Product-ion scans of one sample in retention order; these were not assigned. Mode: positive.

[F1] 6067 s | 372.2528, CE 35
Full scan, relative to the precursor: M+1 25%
mzs = [135.019,168.110,177.091,196.159,239.263,250.214,287.228,342.336,354.365,355.364]
intensities = [44.9,9.9,9.4,7.7,9.4,100.0,31.8,35.5,39.8,6.3]

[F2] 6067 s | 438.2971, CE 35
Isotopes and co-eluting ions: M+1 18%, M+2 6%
mzs = [279.001,284.314,364.084,395.044,407.162,420.317,421.192]
intensities = [1.3,27.7,1.2,3.7,1.8,100.0,5.6]

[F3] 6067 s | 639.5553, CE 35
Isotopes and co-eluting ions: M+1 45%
mzs = [369.271,371.402,387.171,389.261,406.944,569.194,583.226,611.453,620.923,621.599]
intensities = [7.0,16.7,8.5,30.2,13.2,6.1,6.3,36.9,8.3,100.0]

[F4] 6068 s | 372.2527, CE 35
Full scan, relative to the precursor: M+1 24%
mzs = [134.925,182.032,196.237,237.016,250.312,251.211,287.191,342.184,355.283,355.994]
intensities = [34.1,5.8,12.6,6.6,100.0,6.0,28.5,22.9,4.3,4.0]

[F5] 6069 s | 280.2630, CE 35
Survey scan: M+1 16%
mzs = [147.114,149.117,156.092,165.038,179.095,184.057,198.230,245.278,249.025,263.195]
intensities = [1.6,1.9,2.1,3.1,2.5,2.4,2.6,43.2,2.1,100.0]

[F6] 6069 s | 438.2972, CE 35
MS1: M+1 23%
mzs = [266.307,284.330,364.303,395.335,407.171,420.325,421.303]
intensities = [4.5,31.2,1.4,1.9,1.8,100.0,4.8]

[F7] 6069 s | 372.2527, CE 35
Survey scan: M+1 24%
mzs = [120.973,134.927,177.043,203.221,250.257,251.289,287.107,288.150,342.330,343.291]
intensities = [17.8,64.7,9.5,8.9,100.0,40.8,21.1,30.4,27.6,39.6]

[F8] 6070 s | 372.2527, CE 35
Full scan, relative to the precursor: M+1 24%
mzs = [134.915,196.180,241.211,243.267,250.211,269.233,287.237,289.200,342.249,354.380]
intensities = [46.1,7.5,5.3,5.2,100.0,7.8,11.6,6.6,22.9,31.5]

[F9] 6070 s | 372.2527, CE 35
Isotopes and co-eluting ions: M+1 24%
mzs = [120.879,135.022,186.993,189.128,250.250,251.223,342.243,343.348,354.374,355.266]
intensities = [20.8,53.5,18.3,19.5,69.0,100.0,26.0,27.7,74.5,41.5]

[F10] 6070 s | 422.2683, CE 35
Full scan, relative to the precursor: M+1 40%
mzs = [231.236,286.269,309.317,314.306,337.183,338.284,340.200,352.296,354.240,366.348]
intensities = [8.2,5.0,60.0,13.4,95.6,16.2,100.0,11.5,7.4,21.1]

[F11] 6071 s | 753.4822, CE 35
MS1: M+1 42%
mzs = [248.955,468.499,487.274,567.160,706.731,708.503,709.457,710.398,734.555,743.792]
intensities = [25.2,39.8,22.0,32.9,21.5,22.6,55.1,45.6,100.0,52.1]

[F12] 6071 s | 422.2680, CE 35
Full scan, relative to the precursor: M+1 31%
mzs = [231.131,286.192,300.223,309.230,314.242,337.210,338.329,340.216,352.238,366.217]
intensities = [7.2,7.0,9.2,49.8,16.6,100.0,13.0,95.8,13.5,13.0]

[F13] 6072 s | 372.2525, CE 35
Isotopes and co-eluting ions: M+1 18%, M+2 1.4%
mzs = [134.970,135.955,250.245,251.270,287.222,288.341,342.248,343.347,354.379,355.357]
intensities = [53.8,14.7,100.0,56.8,21.4,13.1,42.1,34.9,20.9,33.5]

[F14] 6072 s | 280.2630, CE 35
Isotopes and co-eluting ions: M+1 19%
mzs = [136.014,166.055,171.202,180.033,190.141,205.229,246.094,250.065,263.169,264.193]
intensities = [1.4,2.1,1.9,4.0,2.1,2.2,48.6,2.5,8.7,100.0]

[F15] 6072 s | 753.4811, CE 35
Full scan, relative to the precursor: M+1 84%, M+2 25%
mzs = [379.151,435.075,462.433,498.237,542.286,635.400,663.435,709.068,709.758,735.097]
intensities = [60.6,68.8,51.6,79.6,72.8,58.2,66.0,100.0,62.5,75.3]

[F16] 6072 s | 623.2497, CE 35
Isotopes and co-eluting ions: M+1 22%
mzs = [520.611,529.596,538.407,545.211,550.340,573.206,605.291]
intensities = [1.3,1.7,3.2,3.5,1.3,5.5,100.0]

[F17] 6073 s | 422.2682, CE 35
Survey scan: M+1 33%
mzs = [231.148,300.369,309.240,314.288,337.237,338.300,340.230,352.233,354.252,366.329]
intensities = [9.5,12.0,50.9,15.4,85.4,22.0,100.0,10.7,11.3,15.4]

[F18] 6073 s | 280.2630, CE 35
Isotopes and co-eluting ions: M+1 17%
mzs = [123.985,135.866,150.104,166.055,185.055,190.080,222.202,224.948,246.265,264.112]
intensities = [2.0,2.6,2.5,2.1,1.8,2.5,2.1,3.0,37.5,100.0]

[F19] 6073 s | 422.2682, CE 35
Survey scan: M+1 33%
mzs = [309.221,310.274,314.317,337.216,338.255,339.389,340.221,341.310,366.277,367.359]
intensities = [59.6,24.9,14.9,100.0,57.9,13.5,95.7,46.7,14.5,11.2]

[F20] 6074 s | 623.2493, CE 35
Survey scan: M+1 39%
mzs = [538.257,545.316,573.295,605.253]
intensities = [4.9,5.1,1.9,100.0]

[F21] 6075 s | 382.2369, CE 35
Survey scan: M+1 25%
mzs = [135.009,161.009,187.032,199.139,200.972,217.156,239.151,283.273,311.284,313.211]
intensities = [26.1,7.4,34.2,6.3,12.2,9.0,6.5,100.0,25.4,38.8]

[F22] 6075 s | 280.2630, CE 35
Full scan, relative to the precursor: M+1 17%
mzs = [151.953,164.992,171.079,175.966,180.141,185.195,245.170,246.226,250.083,264.177]
intensities = [1.9,2.2,1.4,1.5,1.8,1.6,2.8,41.8,2.4,100.0]

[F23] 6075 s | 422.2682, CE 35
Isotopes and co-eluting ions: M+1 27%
mzs = [300.249,309.180,310.252,314.237,337.219,338.264,340.303,341.334,352.274,366.180]
intensities = [13.1,53.3,25.2,12.7,100.0,55.3,96.1,39.2,12.2,20.1]

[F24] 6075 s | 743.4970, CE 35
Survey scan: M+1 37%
mzs = [368.218,372.108,475.388,597.366,602.668,611.350,667.517,683.399,724.641,725.252]
intensities = [48.2,50.8,50.6,44.0,100.0,56.1,40.7,58.5,76.8,57.8]

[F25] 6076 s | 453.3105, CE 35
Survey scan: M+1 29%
mzs = [239.161,339.379,364.038,368.128,388.730,408.918,421.271,422.401,434.406,435.375]
intensities = [10.6,7.9,14.3,8.6,10.9,9.0,78.0,79.2,95.7,100.0]

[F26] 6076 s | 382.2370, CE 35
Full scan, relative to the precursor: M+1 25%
mzs = [135.016,161.084,172.977,187.154,201.238,217.179,253.290,283.249,311.230,313.338]
intensities = [42.5,15.4,6.2,17.9,7.2,6.1,5.4,100.0,22.9,34.5]

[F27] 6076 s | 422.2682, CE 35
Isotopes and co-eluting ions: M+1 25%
mzs = [300.204,309.266,310.246,314.232,337.212,338.246,340.255,341.229,352.271,366.219]
intensities = [12.9,53.4,16.4,11.1,100.0,53.9,92.4,40.8,10.2,17.2]

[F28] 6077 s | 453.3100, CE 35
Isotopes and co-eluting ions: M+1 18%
mzs = [239.127,282.083,367.667,388.655,389.359,410.383,421.077,422.310,434.409,435.392]
intensities = [11.6,8.4,18.9,8.9,11.7,9.9,34.8,56.9,100.0,75.8]

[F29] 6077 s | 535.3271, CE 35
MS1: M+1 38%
mzs = [338.850,422.278,450.486,462.745,464.374,499.192,516.033,516.800,517.686]
intensities = [1.2,100.0,1.2,1.2,2.8,2.0,1.0,2.7,5.3]

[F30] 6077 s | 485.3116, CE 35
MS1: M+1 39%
mzs = [215.044,372.405,425.368,426.005,426.805,439.495,443.395,457.290,467.344,468.215]
intensities = [2.2,100.0,4.9,3.7,2.8,3.8,3.8,3.2,17.1,4.8]

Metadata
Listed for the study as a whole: food metagenome, blank sample
Acquired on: LTQ-FT (Thermo Fisher Scientific)
Sample: food: Pork sausage Vienna; organism: food metagenome
Data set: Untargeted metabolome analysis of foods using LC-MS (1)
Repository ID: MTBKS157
